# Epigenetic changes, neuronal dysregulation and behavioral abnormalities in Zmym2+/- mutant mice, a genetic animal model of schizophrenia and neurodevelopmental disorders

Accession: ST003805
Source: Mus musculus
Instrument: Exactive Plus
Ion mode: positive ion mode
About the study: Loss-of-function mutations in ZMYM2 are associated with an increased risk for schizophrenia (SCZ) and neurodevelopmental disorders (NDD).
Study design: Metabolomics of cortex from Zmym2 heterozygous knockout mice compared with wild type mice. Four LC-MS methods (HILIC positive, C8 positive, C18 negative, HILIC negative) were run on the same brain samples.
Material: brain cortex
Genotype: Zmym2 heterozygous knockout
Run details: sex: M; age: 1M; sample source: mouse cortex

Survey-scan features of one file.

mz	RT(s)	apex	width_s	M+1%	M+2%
532.384	262	2.2e5	6	-	-
373.295	262	2.0e5	6	28	-
404.337	262	1.8e5	6	-	-
307.224	262	1.4e5	4	-	-
411.251	262	8.2e4	6	-	-
287.222	263	5.7e5	3	20	-
318.264	263	2.4e5	3	-	-
279.231	263	1.1e5	13	-	-
342.336	263	4.2e5	3	20	-
380.337	263	2.3e5	3	-	-
432.368	263	8.3e4	3	-	-
363.310	263	7.6e4	2	-	-
335.165	264	5.3e5	3	21	-
357.147	264	4.7e5	3	22	-
460.294	264	3.9e5	3	22	-
442.125	264	2.0e5	3	-	-
558.306	264	9.6e4	3	-	-
362.225	264	1.3e5	3	-	-
476.394	264	1.2e5	5	-	-
398.326	264	1.2e5	9	-	-
546.375	264	7.6e4	2	-	-
441.188	264	4.5e5	3	21	-
396.280	264	4.0e5	6	-	-
390.321	264	2.7e5	6	25	-
461.285	265	6.6e5	3	26	5
361.222	265	6.0e5	3	-	-
273.097	265	2.6e5	3	12	-
488.358	265	2.2e5	7	29	-
259.154	265	1.4e5	3	-	-
262.216	265	1.4e5	5	-	-
337.273	265	1.1e5	12	-	-
269.138	265	1.0e5	4	-	-
420.259	265	8.7e4	3	-	-
504.320	265	3.6e5	3	27	-
424.363	265	2.5e5	3	25	-
400.306	265	1.9e5	5	-	-
458.347	265	1.4e5	6	-	-
827.440	265	1.1e5	2	-	-
356.278	265	1.1e5	7	-	-
302.305	265	7.4e5	3	19	-
444.332	265	2.1e5	6	-	-
620.436	265	1.2e5	5	-	-
502.374	265	2.2e5	4	31	-
468.309	265	2.0e5	3	35	-
548.346	265	1.7e5	3	29	-
576.411	265	1.6e5	6	45	-
678.478	265	9.7e4	3	46	-
394.329	265	7.5e4	4	-	-
324.287	266	5.5e5	3	21	-
297.082	266	5.5e5	3	-	-
468.389	266	2.5e5	3	29	-
590.426	266	2.3e5	3	34	-
363.220	266	1.8e5	3	20	-
634.452	266	1.6e5	3	35	-
386.326	266	1.5e5	11	27	-
377.232	266	9.3e4	11	-	-
688.536	266	9.0e4	2	42	-
299.079	266	7.8e4	3	-	-
546.400	266	2.4e5	4	38	-
396.241	266	2.1e5	3	21	-
281.051	266	9.3e4	3	-	-
323.219	266	8.0e4	5	-	-
303.232	266	1.1e5	5	30	-
512.416	267	1.4e5	3	33	-
592.372	267	1.2e5	3	27	-
298.081	267	9.9e4	3	-	-
399.214	267	8.1e4	5	-	-
394.258	267	1.3e5	8	-	-
314.269	267	1.3e5	3	-	-
556.442	267	9.7e4	4	39	-
326.378	268	2.2e5	3	26	-
680.458	268	7.3e4	3	43	-
256.299	268	7.7e4	3	-	-
236.059	268	7.7e4	22	-	-
401.230	269	9.6e4	7	28	-
514.280	269	3.3e5	3	33	-
325.273	269	1.8e5	6	21	-
519.235	269	7.8e4	3	35	-
338.266	269	1.5e5	3	23	-
311.219	269	1.1e5	5	-	-
455.384	269	9.7e4	3	29	-
299.222	270	7.1e5	9	21	-
324.251	270	2.0e5	6	-	-
302.269	270	2.0e5	9	-	-
442.353	270	1.7e5	9	29	-
413.266	270	1.6e5	114	-	-
242.284	270	1.3e5	3	-	-
383.140	270	1.0e5	3	29	-
402.358	270	4.2e5	3	26	-
321.203	270	1.9e5	9	20	-
281.211	270	1.2e5	10	20	-
381.299	270	1.1e5	7	-	-
339.158	270	1.7e5	3	16	-
424.135	270	7.8e4	3	-	-
269.295	270	1.0e5	3	27	-
357.300	271	1.4e5	4	19	-
361.273	271	1.2e5	4	25	-
621.303	271	1.2e5	3	33	-
313.077	271	7.3e4	3	-	-
223.063	271	6.9e5	3	-	-
